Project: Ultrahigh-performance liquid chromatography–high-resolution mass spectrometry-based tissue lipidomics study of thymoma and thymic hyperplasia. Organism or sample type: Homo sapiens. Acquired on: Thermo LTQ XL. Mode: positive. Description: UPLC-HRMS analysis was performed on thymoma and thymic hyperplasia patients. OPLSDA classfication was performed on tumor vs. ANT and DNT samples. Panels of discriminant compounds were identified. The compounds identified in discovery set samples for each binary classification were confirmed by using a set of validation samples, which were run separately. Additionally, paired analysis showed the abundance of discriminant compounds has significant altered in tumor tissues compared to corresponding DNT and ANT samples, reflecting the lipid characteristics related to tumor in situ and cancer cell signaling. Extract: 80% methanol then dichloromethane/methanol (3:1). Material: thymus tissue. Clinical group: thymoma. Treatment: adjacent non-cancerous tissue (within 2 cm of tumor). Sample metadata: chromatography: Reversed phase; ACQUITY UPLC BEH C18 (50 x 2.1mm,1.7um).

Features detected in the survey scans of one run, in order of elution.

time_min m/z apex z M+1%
17.42 127.086 1.8e3 - -
17.42 204.123 1.3e3 - -
17.44 908.862 7.2e3 - -
17.44 298.346 2.5e3 - -
17.44 833.739 2.3e3 - -
17.44 241.461 1.9e3 - -
17.44 160.133 1.7e3 - -
17.44 279.148 1.4e3 - -
17.46 873.727 6.2e3 1 75
17.46 860.801 3.4e3 1 55
17.46 927.817 2.9e3 - -
17.46 863.821 2.8e3 - -
17.46 880.801 2.6e3 - -
17.46 752.673 2.0e3 - -
17.46 758.217 2.0e3 - -
17.46 338.232 1.9e3 - -
17.46 767.692 1.7e3 - -
17.47 852.776 5.6e3 - -
17.47 279.154 3.3e3 - -
17.47 279.151 3.2e3 - -
17.47 279.164 3.0e3 - -
17.47 275.117 2.3e3 - -
17.47 103.112 1.7e3 - -
17.47 402.392 1.7e3 - -
17.49 121.125 5.1e3 - -
17.49 130.049 3.1e3 - -
17.49 160.096 2.8e3 - -
17.49 943.846 2.1e3 - -
17.51 492.404 3.4e3 - -
17.51 980.274 1.8e3 - -
17.52 822.787 2.8e3 - -
17.52 174.054 2.2e3 - -
17.52 169.097 2.1e3 - -
17.52 897.772 1.6e3 - -
17.54 899.744 3.1e3 - -
17.54 103.764 2.8e3 - -
17.54 199.990 2.1e3 - -
17.54 315.387 1.7e3 - -
17.54 215.163 1.5e3 - -
17.54 962.906 1.5e3 - -
